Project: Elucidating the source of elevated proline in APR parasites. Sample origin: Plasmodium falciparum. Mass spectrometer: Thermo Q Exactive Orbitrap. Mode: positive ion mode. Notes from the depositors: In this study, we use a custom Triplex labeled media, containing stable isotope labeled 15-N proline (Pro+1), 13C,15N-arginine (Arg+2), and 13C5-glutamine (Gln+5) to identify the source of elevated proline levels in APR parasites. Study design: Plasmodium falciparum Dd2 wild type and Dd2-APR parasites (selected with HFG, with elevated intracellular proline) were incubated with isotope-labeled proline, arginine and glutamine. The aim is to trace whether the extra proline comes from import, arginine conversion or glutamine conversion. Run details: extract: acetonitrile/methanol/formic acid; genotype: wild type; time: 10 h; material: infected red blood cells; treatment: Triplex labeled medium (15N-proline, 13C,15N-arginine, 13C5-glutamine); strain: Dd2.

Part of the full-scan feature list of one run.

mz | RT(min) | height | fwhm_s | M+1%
719.478 | 13.85 | 2.1e5 | 7 | -
721.719 | 13.85 | 1.8e5 | 2 | -
707.115 | 13.85 | 1.7e5 | 5 | -
757.053 | 13.86 | 8.7e5 | 8 | -
757.604 | 13.86 | 6.5e5 | 12 | -
717.002 | 13.86 | 2.3e5 | 4 | -
723.144 | 13.86 | 2.3e5 | 3 | -
716.903 | 13.86 | 2.1e5 | 2 | -
756.603 | 13.86 | 5.2e5 | 2 | -
721.672 | 13.86 | 3.8e5 | 2 | -
755.001 | 13.86 | 3.6e5 | 7 | -
658.482 | 13.86 | 3.5e5 | 7 | -
718.669 | 13.86 | 2.8e5 | 4 | -
707.197 | 13.86 | 2.3e5 | 1 | -
718.433 | 13.86 | 2.2e5 | 2 | -
684.319 | 13.86 | 1.9e5 | 2 | -
765.406 | 13.87 | 1.9e5 | 2 | -
717.476 | 13.87 | 1.8e5 | 2 | -
707.282 | 13.87 | 1.7e5 | 5 | -
658.656 | 13.87 | 5.1e5 | 5 | -
756.355 | 13.87 | 3.3e5 | 3 | -
754.548 | 13.87 | 3.1e5 | 2 | -
687.731 | 13.87 | 2.2e5 | 4 | -
756.903 | 13.87 | 2.0e5 | 7 | -
688.504 | 13.88 | 1.3e6 | 7 | -
687.780 | 13.88 | 3.1e5 | 3 | -
739.973 | 13.88 | 2.8e5 | 3 | -
753.450 | 13.88 | 1.9e5 | 4 | -
657.960 | 13.88 | 1.8e5 | 3 | -
756.300 | 13.88 | 2.9e5 | 8 | -
753.351 | 13.88 | 2.3e5 | 4 | -
756.647 | 13.88 | 4.0e5 | 8 | -
753.654 | 13.88 | 2.7e5 | 2 | -
722.336 | 13.88 | 2.6e5 | 7 | -
719.004 | 13.88 | 2.5e5 | 3 | -
720.812 | 13.88 | 2.2e5 | 5 | -
754.753 | 13.88 | 2.2e5 | 6 | 143
739.855 | 13.88 | 2.0e5 | 11 | -
754.398 | 13.89 | 4.5e5 | 1 | 46
719.049 | 13.89 | 3.3e5 | 2 | -
719.140 | 13.89 | 3.1e5 | 2 | -
755.653 | 13.89 | 2.6e5 | 5 | -
707.115 | 13.89 | 2.4e5 | 1 | -
120.081 | 13.89 | 2.0e5 | 27 | -
720.527 | 13.89 | 5.4e5 | 7 | -
688.595 | 13.90 | 1.3e6 | 15 | -
688.367 | 13.90 | 8.1e5 | 1 | -
658.613 | 13.90 | 5.5e5 | 2 | -
688.322 | 13.90 | 4.9e5 | 4 | -
717.906 | 13.90 | 2.6e5 | 2 | -
754.452 | 13.90 | 2.3e5 | 2 | -
716.291 | 13.90 | 2.0e5 | 3 | -
652.876 | 13.90 | 1.9e5 | 9 | -
717.098 | 13.90 | 1.9e5 | 3 | -
759.400 | 13.90 | 1.8e5 | 4 | -
756.451 | 13.90 | 6.4e5 | 3 | -
722.245 | 13.90 | 2.2e5 | 4 | -
753.852 | 13.90 | 2.1e5 | 4 | -
755.752 | 13.90 | 1.9e5 | 7 | -
757.103 | 13.91 | 1.4e6 | 19 | -
688.777 | 13.91 | 5.3e5 | 2 | -
686.502 | 13.91 | 2.7e5 | 2 | -
719.955 | 13.91 | 1.9e5 | 4 | -
717.956 | 13.91 | 2.6e5 | 3 | -
755.502 | 13.91 | 1.8e5 | 4 | -
756.501 | 13.92 | 5.0e5 | 4 | -
720.384 | 13.92 | 3.5e5 | 3 | 81
755.300 | 13.92 | 2.7e5 | 2 | -
687.867 | 13.92 | 2.3e5 | 2 | -
756.953 | 13.92 | 4.7e5 | 2 | -
688.868 | 13.92 | 3.5e5 | 6 | -
754.347 | 13.92 | 3.1e5 | 9 | -
752.853 | 13.92 | 2.3e5 | 2 | -
720.001 | 13.92 | 2.3e5 | 2 | -
719.576 | 13.92 | 1.7e5 | 2 | -
718.385 | 13.93 | 3.1e5 | 5 | -
719.814 | 13.93 | 2.3e5 | 1 | -
717.573 | 13.93 | 2.2e5 | 7 | -
723.386 | 13.93 | 2.1e5 | 4 | -
687.637 | 13.93 | 2.0e5 | 3 | -
718.952 | 13.93 | 2.7e5 | 3 | -
719.097 | 13.93 | 3.8e5 | 9 | -
658.788 | 13.93 | 3.6e5 | 8 | -
757.704 | 13.93 | 3.4e5 | 14 | -
755.153 | 13.93 | 3.1e5 | 6 | -
718.429 | 13.93 | 3.0e5 | 3 | -
658.438 | 13.93 | 2.6e5 | 3 | -
688.231 | 13.93 | 1.7e5 | 5 | -
752.542 | 13.93 | 1.7e5 | 4 | 73
721.576 | 13.94 | 6.8e5 | 8 | 17
718.528 | 13.94 | 3.9e5 | 4 | -
719.192 | 13.94 | 3.7e5 | 5 | -
719.908 | 13.94 | 3.1e5 | 3 | -
687.955 | 13.94 | 2.6e5 | 6 | -
707.031 | 13.94 | 2.1e5 | 4 | -
688.686 | 13.94 | 1.0e6 | 4 | -
757.554 | 13.94 | 9.7e5 | 14 | -
688.824 | 13.94 | 3.7e5 | 3 | -
718.289 | 13.94 | 2.9e5 | 4 | -
753.653 | 13.94 | 2.5e5 | 1 | -
688.413 | 13.95 | 9.7e5 | 5 | -
756.252 | 13.95 | 4.8e5 | 2 | -
658.525 | 13.95 | 4.7e5 | 2 | -
720.285 | 13.95 | 4.2e5 | 4 | -
720.670 | 13.95 | 3.6e5 | 10 | 116
739.965 | 13.95 | 3.4e5 | 1 | -
756.604 | 13.95 | 3.3e5 | 4 | -
754.953 | 13.95 | 3.3e5 | 2 | -
718.098 | 13.95 | 2.4e5 | 2 | -
687.911 | 13.95 | 2.3e5 | 7 | 53
707.199 | 13.95 | 2.0e5 | 9 | -
755.049 | 13.95 | 3.6e5 | 6 | -
719.240 | 13.95 | 3.2e5 | 8 | -
754.902 | 13.95 | 2.8e5 | 6 | -
631.213 | 13.95 | 2.2e5 | 5 | -
718.766 | 13.95 | 1.7e5 | 3 | -
688.550 | 13.96 | 1.2e6 | 12 | -
688.458 | 13.96 | 1.2e6 | 11 | -
688.731 | 13.96 | 9.1e5 | 3 | -
756.402 | 13.96 | 6.5e5 | 2 | -
686.637 | 13.96 | 3.6e5 | 2 | -
719.285 | 13.96 | 3.6e5 | 3 | -
719.384 | 13.96 | 3.3e5 | 2 | -
754.300 | 13.96 | 3.2e5 | 3 | -
687.823 | 13.96 | 3.2e5 | 3 | -
752.958 | 13.96 | 2.4e5 | 2 | -
686.369 | 13.96 | 2.1e5 | 5 | -
717.719 | 13.96 | 2.0e5 | 2 | -
718.003 | 13.96 | 2.0e5 | 4 | -
752.901 | 13.96 | 1.8e5 | 4 | -
721.623 | 13.96 | 4.7e5 | 8 | -
718.571 | 13.96 | 3.3e5 | 4 | -
686.459 | 13.96 | 2.1e5 | 4 | -
688.640 | 13.97 | 1.2e6 | 3 | -
720.480 | 13.97 | 5.3e5 | 4 | -
719.002 | 13.97 | 2.6e5 | 4 | -
719.430 | 13.97 | 2.3e5 | 6 | -
720.384 | 13.97 | 5.2e5 | 3 | -
658.744 | 13.97 | 5.1e5 | 9 | -
753.452 | 13.97 | 2.4e5 | 4 | -
755.202 | 13.98 | 3.5e5 | 2 | -
719.144 | 13.98 | 3.3e5 | 6 | -
717.764 | 13.98 | 2.8e5 | 3 | -
718.621 | 13.98 | 2.7e5 | 7 | -
754.500 | 13.98 | 2.6e5 | 6 | -
718.716 | 13.98 | 2.3e5 | 6 | -
717.379 | 13.98 | 1.9e5 | 2 | -
722.148 | 13.98 | 1.8e5 | 3 | -
756.553 | 13.98 | 3.7e5 | 2 | -
755.251 | 13.98 | 2.8e5 | 6 | -
756.701 | 13.98 | 1.9e5 | 7 | -
721.528 | 13.99 | 1.1e6 | 9 | -
658.831 | 13.99 | 3.1e5 | 5 | -
755.599 | 13.99 | 2.7e5 | 4 | -
722.381 | 13.99 | 2.3e5 | 2 | -
753.551 | 13.99 | 2.2e5 | 6 | -
687.772 | 13.99 | 4.6e5 | 2 | 91
754.451 | 13.99 | 3.2e5 | 7 | -
756.652 | 13.99 | 3.0e5 | 3 | -
719.672 | 13.99 | 2.6e5 | 6 | -
755.405 | 13.99 | 2.1e5 | 2 | 91
686.410 | 13.99 | 2.0e5 | 3 | -
756.451 | 14.00 | 4.8e5 | 2 | -
717.620 | 14.00 | 3.4e5 | 2 | -
718.814 | 14.00 | 2.1e5 | 2 | -
720.229 | 14.00 | 2.4e5 | 1 | -
719.242 | 14.00 | 2.0e5 | 7 | -
720.574 | 14.01 | 3.6e5 | 3 | -
688.322 | 14.01 | 3.3e5 | 4 | -
719.713 | 14.01 | 2.1e5 | 6 | -
757.605 | 14.01 | 5.9e5 | 2 | -
756.551 | 14.01 | 3.4e5 | 2 | -
722.288 | 14.01 | 3.0e5 | 1 | -
754.200 | 14.01 | 2.5e5 | 3 | -
718.334 | 14.02 | 2.6e5 | 4 | -
753.801 | 14.02 | 1.9e5 | 7 | -
718.477 | 14.03 | 2.8e5 | 7 | -
687.822 | 14.03 | 2.8e5 | 4 | -
720.277 | 14.03 | 2.3e5 | 4 | -
720.955 | 14.03 | 2.2e5 | 4 | -
718.433 | 14.03 | 2.1e5 | 3 | -
707.115 | 14.03 | 1.8e5 | 4 | -
721.623 | 14.03 | 4.8e5 | 2 | -
717.906 | 14.03 | 1.9e5 | 3 | 80
757.503 | 14.03 | 1.2e6 | 15 | -
757.002 | 14.03 | 5.7e5 | 3 | -
658.700 | 14.03 | 4.9e5 | 2 | -
720.529 | 14.03 | 3.8e5 | 3 | -
756.397 | 14.03 | 2.9e5 | 2 | -
755.851 | 14.03 | 1.9e5 | 2 | -
757.654 | 14.04 | 4.0e5 | 6 | -
756.353 | 14.04 | 3.5e5 | 3 | -
719.383 | 14.04 | 2.5e5 | 7 | -
754.847 | 14.04 | 1.8e5 | 3 | -
719.336 | 14.04 | 2.9e5 | 4 | -
756.602 | 14.05 | 4.5e5 | 2 | -
755.304 | 14.05 | 2.2e5 | 8 | -
719.048 | 14.05 | 3.1e5 | 5 | -
740.191 | 14.05 | 2.2e5 | 2 | -
740.084 | 14.05 | 1.9e5 | 2 | -
687.782 | 14.05 | 1.8e5 | 3 | 89
719.814 | 14.05 | 1.7e5 | 1 | -
721.003 | 14.06 | 3.6e5 | 4 | -
719.286 | 14.06 | 3.0e5 | 3 | -
719.098 | 14.06 | 2.6e5 | 3 | 51
720.911 | 14.06 | 1.7e5 | 2 | -
756.552 | 14.06 | 3.2e5 | 3 | -
687.731 | 14.06 | 3.0e5 | 2 | -
754.099 | 14.07 | 2.6e5 | 1 | -
658.439 | 14.07 | 1.7e5 | 3 | -
754.401 | 14.07 | 2.4e5 | 12 | -
755.603 | 14.07 | 2.2e5 | 3 | -
720.334 | 14.08 | 3.1e5 | 1 | 92
686.502 | 14.08 | 1.9e5 | 1 | -
755.749 | 14.08 | 1.7e5 | 6 | -
658.569 | 14.08 | 4.1e5 | 2 | -
720.432 | 14.08 | 3.9e5 | 2 | -
754.998 | 14.08 | 3.0e5 | 1 | -
718.426 | 14.08 | 2.5e5 | 3 | -
652.874 | 14.08 | 2.4e5 | 3 | -
658.613 | 14.08 | 5.0e5 | 1 | -
756.503 | 14.08 | 2.7e5 | 3 | -
718.286 | 14.08 | 2.7e5 | 2 | -
755.151 | 14.08 | 2.7e5 | 5 | -
722.240 | 14.08 | 2.6e5 | 2 | -
719.048 | 14.08 | 2.3e5 | 2 | -
756.753 | 14.09 | 2.3e5 | 5 | -
755.205 | 14.09 | 2.0e5 | 2 | -
757.754 | 14.09 | 1.8e5 | 7 | -
719.193 | 14.10 | 4.0e5 | 4 | -
718.618 | 14.10 | 2.2e5 | 3 | 96
721.622 | 14.10 | 4.3e5 | 4 | -
722.288 | 14.10 | 3.0e5 | 2 | -
718.188 | 14.10 | 2.0e5 | 2 | -
740.075 | 14.10 | 1.8e5 | 3 | -
756.655 | 14.11 | 2.2e5 | 2 | -
739.969 | 14.11 | 2.3e5 | 2 | -
719.240 | 14.11 | 2.0e5 | 1 | -
717.909 | 14.12 | 2.2e5 | 2 | -
687.820 | 14.12 | 2.0e5 | 2 | -
720.573 | 14.12 | 4.4e5 | 2 | -
754.807 | 14.12 | 2.1e5 | 2 | -
722.382 | 14.12 | 2.2e5 | 3 | -
688.322 | 14.13 | 3.1e5 | 4 | -
758.403 | 14.13 | 2.8e5 | 2 | -
720.332 | 14.13 | 2.1e5 | 3 | -
740.191 | 14.13 | 1.9e5 | 5 | -
720.192 | 14.13 | 1.8e5 | 6 | -
719.240 | 14.14 | 3.1e5 | 1 | -
718.573 | 14.14 | 2.8e5 | 5 | -
754.953 | 14.14 | 2.5e5 | 8 | -
718.382 | 14.14 | 2.3e5 | 5 | -
717.625 | 14.14 | 2.2e5 | 1 | -
755.602 | 14.14 | 1.9e5 | 3 | -
721.907 | 14.14 | 1.8e5 | 4 | -
754.299 | 14.15 | 2.1e5 | 4 | -
722.146 | 14.16 | 2.2e5 | 4 | -
755.003 | 14.16 | 2.0e5 | 7 | -
719.334 | 14.16 | 1.9e5 | 3 | 111
719.714 | 14.16 | 1.9e5 | 3 | -
718.521 | 14.17 | 2.2e5 | 1 | -
722.480 | 14.17 | 1.7e5 | 4 | -
756.446 | 14.18 | 1.9e5 | 2 | -
722.383 | 14.18 | 1.8e5 | 3 | -
754.203 | 14.18 | 2.2e5 | 2 | -
719.144 | 14.19 | 2.1e5 | 5 | -
754.346 | 14.19 | 1.9e5 | 2 | -
720.624 | 14.20 | 2.8e5 | 2 | -
720.577 | 14.20 | 2.7e5 | 2 | -
758.454 | 14.20 | 1.7e5 | 2 | -
716.908 | 14.21 | 2.0e5 | 2 | -
756.453 | 14.21 | 1.9e5 | 5 | -
718.908 | 14.21 | 1.7e5 | 4 | -
688.869 | 14.21 | 1.8e5 | 1 | -
756.705 | 14.21 | 1.8e5 | 1 | -
717.286 | 14.21 | 1.7e5 | 2 | -
754.951 | 14.22 | 1.8e5 | 2 | -
658.831 | 14.22 | 1.8e5 | 2 | -
720.381 | 14.22 | 2.9e5 | 4 | -
758.504 | 14.22 | 1.9e5 | 4 | -
758.401 | 14.22 | 1.7e5 | 3 | -
755.101 | 14.23 | 1.7e5 | 3 | -
720.577 | 14.24 | 2.5e5 | 1 | -
722.289 | 14.24 | 2.1e5 | 6 | -
722.002 | 14.24 | 1.7e5 | 1 | -
720.286 | 14.25 | 1.9e5 | 1 | -
756.499 | 14.25 | 2.5e5 | 4 | -
755.202 | 14.25 | 2.2e5 | 5 | -
751.295 | 14.25 | 2.0e5 | 2 | -
718.955 | 14.26 | 1.7e5 | 3 | -
722.192 | 14.28 | 2.2e5 | 6 | -
756.600 | 14.28 | 1.8e5 | 10 | -
758.203 | 14.30 | 1.8e5 | 4 | -
688.777 | 14.31 | 1.7e5 | 4 | -
720.622 | 14.31 | 1.9e5 | 1 | -
687.825 | 14.32 | 1.9e5 | 4 | -
688.457 | 14.33 | 2.4e5 | 3 | 29
757.055 | 14.35 | 2.0e5 | 2 | -
214.009 | 14.35 | 1.7e5 | 7 | -
721.578 | 14.44 | 1.9e5 | 3 | -
757.106 | 14.45 | 2.5e5 | 1 | -
77.038 | 14.45 | 4.6e5 | 6 | 9
688.597 | 14.46 | 2.3e5 | 3 | -
214.082 | 14.46 | 1.7e5 | 2 | -
100.078 | 14.47 | 1.9e5 | 3 | -
721.053 | 14.47 | 1.9e5 | 3 | -
688.550 | 14.50 | 1.8e5 | 8 | -
77.038 | 14.51 | 4.3e5 | 2 | -
721.242 | 14.51 | 3.8e5 | 1 | -
77.038 | 14.54 | 5.1e5 | 2 | -
757.354 | 14.54 | 2.7e5 | 3 | -
757.103 | 14.55 | 1.8e5 | 2 | -
757.552 | 14.59 | 1.9e5 | 1 | -
721.244 | 14.60 | 2.8e5 | 3 | -
757.256 | 14.61 | 2.8e5 | 1 | -
757.308 | 14.61 | 2.9e5 | 2 | 35
77.038 | 14.62 | 4.7e5 | 6 | -
735.865 | 14.63 | 2.2e5 | 2 | -
100.078 | 14.63 | 2.0e5 | 6 | -
735.818 | 14.63 | 1.7e5 | 3 | -
772.709 | 14.64 | 1.8e5 | 3 | -
77.038 | 14.67 | 5.1e5 | 5 | -
214.172 | 14.69 | 1.8e5 | 7 | -
702.325 | 14.69 | 2.1e5 | 1 | -
214.009 | 14.70 | 1.8e5 | 4 | -
772.609 | 14.71 | 2.4e5 | 2 | -
772.459 | 14.71 | 2.1e5 | 3 | -
736.008 | 14.74 | 1.7e5 | 3 | -
721.338 | 14.75 | 2.3e5 | 2 | -
772.858 | 14.75 | 1.9e5 | 2 | -
735.914 | 14.76 | 1.7e5 | 3 | -
721.242 | 14.77 | 3.0e5 | 1 | -
77.038 | 14.77 | 4.9e5 | 1 | -
757.253 | 14.79 | 1.9e5 | 2 | -
77.038 | 14.81 | 5.1e5 | 3 | -
214.173 | 14.81 | 1.9e5 | 6 | -
214.008 | 14.82 | 1.8e5 | 6 | -
772.658 | 14.84 | 1.8e5 | 4 | -
735.770 | 14.87 | 1.7e5 | 2 | -
100.078 | 14.89 | 2.1e5 | 7 | -
214.079 | 14.89 | 1.8e5 | 33 | -
77.038 | 14.90 | 5.2e5 | 6 | -
214.007 | 14.92 | 2.0e5 | 3 | -
721.292 | 14.95 | 1.9e5 | 2 | -
721.243 | 14.95 | 1.8e5 | 2 | -
77.038 | 14.96 | 5.4e5 | 3 | -
214.171 | 14.97 | 2.0e5 | 9 | -
214.056 | 14.97 | 1.7e5 | 20 | -
214.172 | 15.04 | 1.9e5 | 3 | -
77.038 | 15.06 | 5.3e5 | 13 | -
141.959 | 15.06 | 6.1e5 | 56 | -
214.008 | 15.07 | 2.0e5 | 4 | -
214.173 | 15.08 | 2.0e5 | 1 | -
214.010 | 15.13 | 1.8e5 | 1 | -
214.101 | 15.13 | 1.8e5 | 10 | -
141.959 | 15.15 | 6.5e5 | 3 | -
100.078 | 15.17 | 1.9e5 | 1 | -
100.079 | 15.18 | 2.0e5 | 5 | -
214.009 | 15.19 | 2.0e5 | 7 | -
214.058 | 15.19 | 1.8e5 | 3 | -
214.172 | 15.20 | 2.0e5 | 2 | -
214.056 | 15.27 | 1.9e5 | 4 | -
214.057 | 15.30 | 2.1e5 | 1 | -
214.123 | 15.32 | 1.9e5 | 4 | -
214.055 | 15.37 | 1.9e5 | 2 | -
214.124 | 15.38 | 2.1e5 | 3 | 21
214.009 | 15.38 | 2.1e5 | 3 | -
214.121 | 15.39 | 1.7e5 | 1 | -
77.038 | 15.40 | 5.5e5 | 24 | -
214.171 | 15.40 | 2.0e5 | 2 | -
214.007 | 15.41 | 2.1e5 | 1 | -
123.055 | 15.42 | 3.2e5 | 19 | -
214.101 | 15.42 | 1.9e5 | 20 | -
214.056 | 15.42 | 2.5e5 | 2 | -
100.065 | 15.42 | 1.7e5 | 2 | -
214.124 | 15.44 | 2.0e5 | 2 | -
214.057 | 15.45 | 2.0e5 | 2 | -
214.125 | 15.46 | 1.9e5 | 1 | -
214.055 | 15.47 | 2.0e5 | 3 | -
214.122 | 15.47 | 1.8e5 | 1 | -
141.959 | 15.48 | 7.8e5 | 19 | -
206.654 | 15.50 | 2.1e5 | 13 | -
141.959 | 15.51 | 6.3e5 | 2 | 4
214.172 | 15.52 | 2.0e5 | 6 | 12
214.100 | 15.52 | 1.8e5 | 3 | -
206.152 | 15.53 | 7.9e5 | 14 | -
214.056 | 15.56 | 1.8e5 | 11 | -
141.959 | 15.57 | 7.7e5 | 4 | 4
214.124 | 15.57 | 1.9e5 | 14 | -
100.079 | 15.58 | 2.2e5 | 4 | -
214.079 | 15.58 | 1.9e5 | 60 | -
214.172 | 15.61 | 2.1e5 | 8 | -
214.174 | 15.63 | 1.7e5 | 2 | -
125.986 | 15.65 | 9.1e5 | 119 | -
141.959 | 15.65 | 7.7e5 | 4 | -
113.964 | 15.67 | 2.5e5 | 78 | -
214.101 | 15.67 | 1.8e5 | 6 | -
141.959 | 15.69 | 6.8e5 | 3 | -
141.959 | 15.73 | 7.7e5 | 2 | -
214.101 | 15.77 | 2.0e5 | 7 | -
214.008 | 15.77 | 2.1e5 | 5 | 12
214.056 | 15.82 | 1.8e5 | 6 | -
123.055 | 15.85 | 3.1e5 | 12 | -
214.058 | 15.87 | 1.8e5 | 2 | -
214.171 | 15.88 | 2.0e5 | 5 | -
141.959 | 15.90 | 7.3e5 | 13 | 4
100.078 | 15.97 | 2.4e5 | 2 | -
